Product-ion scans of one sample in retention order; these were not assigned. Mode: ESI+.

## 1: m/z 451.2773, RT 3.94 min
{"MZ": [59.062, 59.071, 195.038, 251.047, 304.855, 382.291, 416.363, 433.364, 434.378], "rel": [999, 223, 81, 275, 101, 113, 236, 362, 362]}

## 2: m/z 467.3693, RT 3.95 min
{"MZ": [107.970, 155.009, 195.033, 273.013, 379.356, 382.298, 449.028, 467.374], "rel": [106, 339, 999, 338, 995, 599, 144, 442]}

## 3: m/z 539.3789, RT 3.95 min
{"MZ": [59.063, 104.107, 105.106, 213.009, 282.047, 371.053, 381.301, 405.228, 479.263, 539.376], "rel": [58, 49, 18, 35, 20, 69, 82, 190, 999, 307]}

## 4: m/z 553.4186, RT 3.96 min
{"MZ": [59.063, 59.084, 116.970, 195.036, 217.018, 255.231, 359.375, 371.058, 397.279, 419.152, 433.236, 517.460, 551.636, 553.417], "rel": [206, 5, 14, 193, 26, 13, 13, 7, 14, 9, 22, 12, 14, 999]}

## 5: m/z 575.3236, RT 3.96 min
{"MZ": [217.016, 277.218, 323.236, 381.300, 384.326, 397.263, 457.273, 495.230, 540.462, 557.463, 558.433, 558.464, 575.331], "rel": [999, 32, 23, 159, 17, 34, 109, 47, 20, 30, 30, 141, 220]}

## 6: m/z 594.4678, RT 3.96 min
{"MZ": [83.087, 95.088, 100.113, 137.135, 155.104, 195.138, 243.215, 259.066, 261.216, 263.230, 279.234, 400.347, 499.452, 541.452, 541.476, 558.223, 559.455, 559.477, 559.496, 577.473, 594.469], "rel": [12, 26, 154, 31, 33, 18, 41, 32, 21, 21, 424, 26, 15, 46, 122, 16, 109, 197, 31, 312, 999]}

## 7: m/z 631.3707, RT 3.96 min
{"MZ": [59.065, 195.037, 223.070, 224.072, 225.055, 225.071, 253.091, 266.997, 268.014, 282.057, 283.050, 284.042, 299.074, 341.020, 355.053, 355.074, 356.072, 356.081, 357.065, 358.050, 358.078, 371.103, 372.107, 373.095, 374.099, 382.302, 432.071, 614.181], "rel": [233, 237, 416, 251, 436, 109, 457, 178, 159, 81, 428, 122, 126, 134, 137, 183, 274, 137, 618, 92, 206, 373, 771, 999, 833, 331, 101, 120]}

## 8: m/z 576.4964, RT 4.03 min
{"MZ": [81.072, 95.087, 123.118, 137.132, 173.131, 209.153, 217.017, 218.020, 223.168, 243.214, 261.223, 279.232, 305.244, 323.224, 333.284, 363.252, 382.305, 457.279, 461.360, 475.372, 496.421, 516.317, 523.449, 541.464, 558.398, 558.466, 559.470, 576.493], "rel": [26, 26, 28, 34, 31, 31, 177, 57, 26, 24, 50, 718, 33, 32, 20, 21, 31, 29, 20, 26, 20, 20, 44, 139, 21, 22, 999, 947]}

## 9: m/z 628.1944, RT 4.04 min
{"MZ": [73.048, 147.067, 207.033, 221.081, 223.063, 241.073, 266.999, 268.976, 281.051, 281.076, 285.011, 297.078, 299.062, 339.038, 341.017, 355.069, 359.024, 371.101, 389.115, 415.032, 415.249, 429.090, 445.117, 504.226, 593.159, 611.151, 611.173, 628.192], "rel": [26, 17, 47, 16, 259, 25, 191, 25, 191, 15, 31, 73, 16, 18, 167, 936, 18, 999, 24, 18, 16, 192, 276, 20, 79, 29, 20, 620]}

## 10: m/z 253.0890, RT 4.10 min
{"MZ": [59.064, 88.938, 114.953, 116.968, 134.980, 152.990, 195.037, 253.090], "rel": [364, 18, 23, 598, 65, 25, 999, 102]}

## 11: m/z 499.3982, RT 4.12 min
{"MZ": [59.063, 59.072, 60.068, 324.234, 345.945, 372.958, 373.974, 379.255, 381.309, 391.984, 398.257, 400.263, 439.340, 458.289, 464.305], "rel": [999, 188, 190, 662, 76, 79, 395, 318, 239, 162, 326, 245, 257, 962, 352]}

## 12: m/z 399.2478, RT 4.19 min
{"MZ": [59.063, 83.096, 101.099, 195.032, 199.063, 256.966, 296.291, 299.160, 325.223, 338.966, 339.153, 381.317, 399.246], "rel": [75, 162, 81, 25, 188, 200, 184, 262, 32, 131, 66, 174, 999]}

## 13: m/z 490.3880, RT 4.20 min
{"MZ": [100.112, 237.082, 296.324, 432.390, 490.385], "rel": [421, 180, 81, 49, 999]}

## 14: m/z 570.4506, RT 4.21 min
{"MZ": [89.060, 97.098, 119.091, 133.085, 135.120, 161.126, 177.090, 177.102, 177.112, 185.151, 237.216, 245.241, 255.231, 263.237, 281.247, 323.223, 371.199, 371.230, 489.457, 489.474, 499.424, 499.459, 507.470, 517.460, 535.469, 553.432, 553.482, 570.451], "rel": [15, 36, 23, 66, 24, 13, 17, 21, 59, 36, 49, 16, 17, 17, 44, 28, 61, 236, 120, 246, 35, 35, 46, 375, 307, 12, 341, 999]}

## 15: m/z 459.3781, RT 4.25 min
{"MZ": [59.063, 195.033, 325.229, 338.975, 398.985, 399.047, 424.351, 442.245, 442.290, 459.374], "rel": [999, 61, 34, 69, 50, 13, 52, 26, 26, 508]}

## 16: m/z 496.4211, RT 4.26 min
{"MZ": [59.062, 71.081, 86.104, 89.062, 104.107, 125.007, 133.087, 177.100, 177.123, 184.074, 195.119, 239.143, 283.174, 313.275, 337.227, 401.364, 419.350, 436.307, 461.360, 478.328, 478.341, 479.372, 479.394, 479.442, 496.422], "rel": [14, 8, 37, 57, 42, 83, 113, 24, 6, 169, 6, 23, 515, 32, 33, 36, 30, 56, 115, 32, 80, 32, 185, 10, 999]}

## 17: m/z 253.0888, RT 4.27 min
{"MZ": [59.064, 88.937, 114.951, 116.969, 134.978, 152.989, 195.037, 253.090], "rel": [307, 25, 34, 695, 53, 24, 999, 102]}

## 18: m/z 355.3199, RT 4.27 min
{"MZ": [59.051, 103.077, 166.074, 196.942, 247.047, 250.984, 338.338, 338.359, 355.317], "rel": [95, 282, 40, 87, 49, 147, 333, 398, 999]}

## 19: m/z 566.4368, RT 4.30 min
{"MZ": [59.064, 116.969, 135.115, 147.116, 149.134, 179.170, 195.035, 196.037, 219.215, 235.150, 243.211, 261.189, 329.008, 330.023, 369.349, 371.043, 371.060, 372.055, 372.354, 419.342, 464.383, 479.350, 479.378, 479.410, 504.252, 531.435, 548.344, 566.432], "rel": [25, 56, 37, 39, 16, 34, 390, 139, 29, 30, 30, 21, 23, 70, 999, 62, 202, 767, 12, 13, 69, 14, 70, 28, 43, 30, 15, 535]}

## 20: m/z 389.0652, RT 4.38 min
{"MZ": [116.968, 134.979, 152.987, 195.035, 329.012, 371.053, 389.064], "rel": [281, 41, 19, 999, 13, 187, 64]}

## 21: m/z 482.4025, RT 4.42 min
{"MZ": [59.065, 89.063, 133.085, 177.113, 195.126, 223.065, 225.060, 227.203, 239.145, 239.155, 283.054, 283.174, 323.218, 323.230, 341.235, 341.298, 362.027, 424.312, 441.299, 465.380, 482.401], "rel": [42, 101, 125, 78, 35, 8, 8, 37, 34, 9, 14, 720, 10, 26, 10, 10, 11, 17, 24, 223, 999]}

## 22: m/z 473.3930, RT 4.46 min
{"MZ": [58.891, 59.063, 116.971, 195.035, 237.086, 279.095, 293.010, 413.265, 455.397, 456.299, 456.352, 456.391, 473.393], "rel": [11, 999, 42, 145, 81, 86, 12, 39, 37, 15, 30, 22, 969]}

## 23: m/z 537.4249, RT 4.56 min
{"MZ": [59.063, 101.128, 195.038, 199.033, 200.045, 200.193, 239.006, 265.014, 281.057, 282.053, 338.348, 361.321, 376.288, 417.155, 477.255, 479.362, 479.388, 493.293, 537.432], "rel": [180, 51, 174, 18, 36, 31, 97, 41, 66, 132, 23, 24, 12, 26, 55, 48, 28, 14, 999]}

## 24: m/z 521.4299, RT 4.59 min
{"MZ": [59.063, 59.068, 81.075, 98.985, 116.970, 195.037, 360.319, 376.278, 376.300, 459.287, 461.384], "rel": [375, 161, 125, 139, 335, 843, 999, 360, 90, 796, 199]}

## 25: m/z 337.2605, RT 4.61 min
{"MZ": [59.065, 196.045, 201.042, 216.948, 279.093, 279.116, 319.268], "rel": [283, 146, 147, 115, 999, 43, 46]}

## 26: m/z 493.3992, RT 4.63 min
{"MZ": [57.072, 59.063, 115.053, 131.084, 141.071, 147.114, 159.082, 169.003, 183.021, 195.033, 195.046, 204.975, 205.042, 223.052, 241.068, 279.113, 279.129, 287.034, 305.030, 335.174, 364.167, 381.067, 420.235, 433.032, 437.134, 452.284, 476.295, 493.400], "rel": [40, 449, 45, 84, 106, 89, 201, 41, 42, 44, 117, 60, 60, 999, 272, 102, 35, 241, 174, 57, 60, 82, 129, 44, 131, 44, 183, 793]}

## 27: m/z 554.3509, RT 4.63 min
{"MZ": [217.018, 248.185, 355.070, 360.321, 371.101, 436.306, 554.352], "rel": [999, 15, 27, 59, 30, 19, 298]}

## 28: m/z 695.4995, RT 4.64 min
{"MZ": [59.064, 146.977, 357.807, 512.437, 580.538, 636.434, 636.494, 637.420, 695.506], "rel": [9, 6, 14, 211, 276, 293, 13, 13, 999]}

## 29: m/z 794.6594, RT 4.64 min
{"MZ": [457.269, 457.323, 457.343, 696.511, 735.454, 735.477, 794.668], "rel": [74, 999, 352, 61, 31, 126, 65]}

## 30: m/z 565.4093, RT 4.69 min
{"MZ": [116.968, 129.054, 195.036, 268.949, 295.002, 310.996, 329.008, 353.042, 371.054, 413.327, 431.337], "rel": [27, 11, 247, 27, 12, 46, 108, 26, 999, 76, 75]}

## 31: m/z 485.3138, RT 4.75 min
{"MZ": [351.258, 369.265, 387.264, 425.292, 485.314], "rel": [902, 280, 18, 146, 999]}

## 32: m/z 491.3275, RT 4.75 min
{"MZ": [104.992, 195.037, 323.099, 357.275, 409.328, 418.261, 431.188, 431.308, 431.317], "rel": [16, 30, 58, 162, 999, 88, 22, 45, 67]}

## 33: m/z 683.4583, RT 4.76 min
{"MZ": [59.063, 62.062, 215.140, 224.057, 279.116, 336.190, 337.176, 454.126, 455.108, 500.440, 509.190, 510.182, 510.207, 511.197, 511.222, 526.557, 566.224, 566.250, 567.252, 607.187, 622.285, 622.316, 623.318, 623.376, 624.443, 643.335, 663.247, 683.465], "rel": [159, 11, 21, 11, 12, 72, 13, 48, 23, 275, 24, 97, 24, 144, 24, 33, 60, 28, 216, 18, 71, 413, 999, 27, 467, 18, 37, 615]}

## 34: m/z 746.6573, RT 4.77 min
{"MZ": [125.109, 126.063, 126.109, 184.074, 185.076, 282.288, 360.325, 409.329, 429.368, 746.663], "rel": [41, 12, 29, 179, 11, 14, 428, 999, 11, 145]}

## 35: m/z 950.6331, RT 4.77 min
{"MZ": [259.169, 313.140, 330.251, 330.346, 415.172, 509.174, 509.188, 527.294, 543.298, 565.238, 599.342, 621.311, 638.343, 639.421, 691.356, 709.358, 747.408, 747.428, 765.410, 785.452, 803.470, 821.478, 859.538, 877.535, 877.564, 897.608, 915.602, 950.637], "rel": [184, 13, 22, 13, 24, 13, 23, 20, 44, 37, 31, 431, 144, 37, 27, 117, 62, 32, 90, 17, 72, 115, 42, 29, 14, 18, 63, 999]}

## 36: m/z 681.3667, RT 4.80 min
{"MZ": [59.063, 60.066, 215.143, 223.052, 271.204, 279.114, 335.178, 453.120, 509.183, 510.182, 565.246, 566.253, 621.309, 622.313, 681.368], "rel": [90, 11, 7, 20, 16, 24, 36, 42, 184, 8, 132, 9, 666, 47, 999]}

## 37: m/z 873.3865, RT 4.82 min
{"MZ": [59.063, 116.968, 195.036, 253.089, 622.306, 679.363, 815.315, 815.345, 829.348, 873.387], "rel": [94, 12, 320, 996, 12, 999, 19, 35, 15, 93]}

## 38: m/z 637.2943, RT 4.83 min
{"MZ": [195.035, 279.110, 335.172, 335.187, 393.068, 453.125, 469.109, 509.159, 509.186, 565.242, 581.239, 621.304, 637.303], "rel": [24, 15, 16, 16, 52, 75, 57, 40, 116, 244, 95, 999, 100]}

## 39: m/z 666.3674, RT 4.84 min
{"MZ": [223.052, 271.201, 279.121, 335.183, 397.065, 433.146, 453.116, 486.345, 509.182, 565.252, 621.303, 664.228, 666.364], "rel": [19, 13, 21, 22, 15, 19, 18, 8, 121, 68, 776, 19, 999]}

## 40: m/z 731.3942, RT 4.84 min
{"MZ": [111.065, 111.093, 184.072, 621.333, 627.349, 643.292, 673.540, 713.494, 731.394], "rel": [10, 700, 63, 17, 17, 78, 48, 12, 999]}

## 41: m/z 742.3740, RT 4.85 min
{"MZ": [104.074, 122.082, 184.072, 195.030, 363.284, 559.487, 559.506, 660.266, 742.378], "rel": [22, 385, 16, 11, 25, 100, 18, 110, 999]}

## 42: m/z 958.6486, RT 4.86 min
{"MZ": [271.204, 279.115, 335.175, 338.341, 453.120, 509.186, 565.248, 621.307, 765.517, 958.641], "rel": [11, 12, 29, 30, 17, 93, 110, 999, 11, 411]}

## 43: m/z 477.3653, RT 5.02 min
{"MZ": [59.062, 445.363, 477.369], "rel": [862, 93, 999]}

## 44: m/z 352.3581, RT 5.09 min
{"MZ": [69.070, 73.030, 95.083, 107.088, 109.100, 146.872, 148.890, 149.130, 149.141, 195.041, 226.216, 232.983, 233.008, 250.988, 251.001, 268.278, 270.276, 282.277, 289.256, 292.027, 293.002, 311.009, 311.022, 317.320, 335.221, 335.273, 335.326, 352.359], "rel": [24, 25, 38, 30, 71, 98, 234, 24, 24, 54, 44, 798, 44, 51, 77, 63, 32, 33, 33, 116, 757, 34, 165, 98, 53, 95, 53, 999]}

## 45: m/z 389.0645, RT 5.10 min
{"MZ": [116.968, 134.979, 152.990, 195.036, 310.996, 329.007, 371.053, 389.065], "rel": [291, 29, 18, 999, 13, 19, 183, 76]}

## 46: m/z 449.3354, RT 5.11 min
{"MZ": [59.063, 116.971, 195.033, 195.044, 196.035, 207.105, 255.100, 272.972, 324.328, 387.097, 388.971, 414.340, 416.353, 416.381, 431.296, 431.398, 449.337], "rel": [880, 26, 71, 20, 20, 24, 13, 31, 45, 28, 9, 34, 10, 39, 29, 503, 999]}

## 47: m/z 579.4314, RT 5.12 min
{"MZ": [59.063, 137.060, 165.091, 177.088, 203.106, 205.120, 231.136, 307.299, 401.336, 425.339, 427.357, 428.367, 443.352, 443.372, 445.365, 475.386, 485.356, 487.376, 488.388, 503.377, 543.424, 544.489, 545.429, 546.437, 561.412, 561.486, 562.487, 579.435], "rel": [94, 60, 100, 39, 58, 37, 31, 34, 23, 22, 359, 364, 41, 23, 211, 43, 33, 999, 150, 311, 40, 31, 126, 265, 23, 26, 54, 387]}

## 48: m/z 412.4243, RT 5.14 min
{"MZ": [59.063, 83.087, 100.109, 100.116, 149.027, 217.018, 218.020, 232.987, 250.995, 292.994, 293.004, 352.032, 352.047, 371.162, 395.276, 395.308, 412.427], "rel": [999, 87, 64, 238, 233, 639, 680, 848, 151, 163, 82, 358, 745, 184, 189, 253, 322]}

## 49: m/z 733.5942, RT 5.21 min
{"MZ": [184.074, 657.532, 675.541, 733.593], "rel": [346, 11, 999, 113]}

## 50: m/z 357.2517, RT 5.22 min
{"MZ": [57.077, 59.062, 81.073, 86.097, 95.085, 96.085, 101.115, 104.110, 118.921, 136.926, 162.947, 163.119, 166.067, 180.956, 184.081, 222.020, 236.236, 236.973, 239.139, 240.037, 264.264, 283.265, 284.259, 294.214, 330.215, 340.364, 348.243, 357.248], "rel": [12, 16, 23, 66, 51, 10, 16, 21, 48, 42, 296, 40, 20, 52, 14, 97, 112, 40, 16, 56, 45, 52, 66, 18, 9, 29, 415, 999]}

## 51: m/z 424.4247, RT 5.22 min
{"MZ": [59.063, 89.060, 133.087, 149.024, 153.004, 239.137, 239.155, 284.300, 366.374, 407.339, 424.426], "rel": [981, 58, 22, 104, 64, 29, 201, 16, 82, 182, 999]}

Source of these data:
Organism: Homo sapiens
Method: positive mode QTOF
Material: fasted plasma
Clinical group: healthy control
Dataset: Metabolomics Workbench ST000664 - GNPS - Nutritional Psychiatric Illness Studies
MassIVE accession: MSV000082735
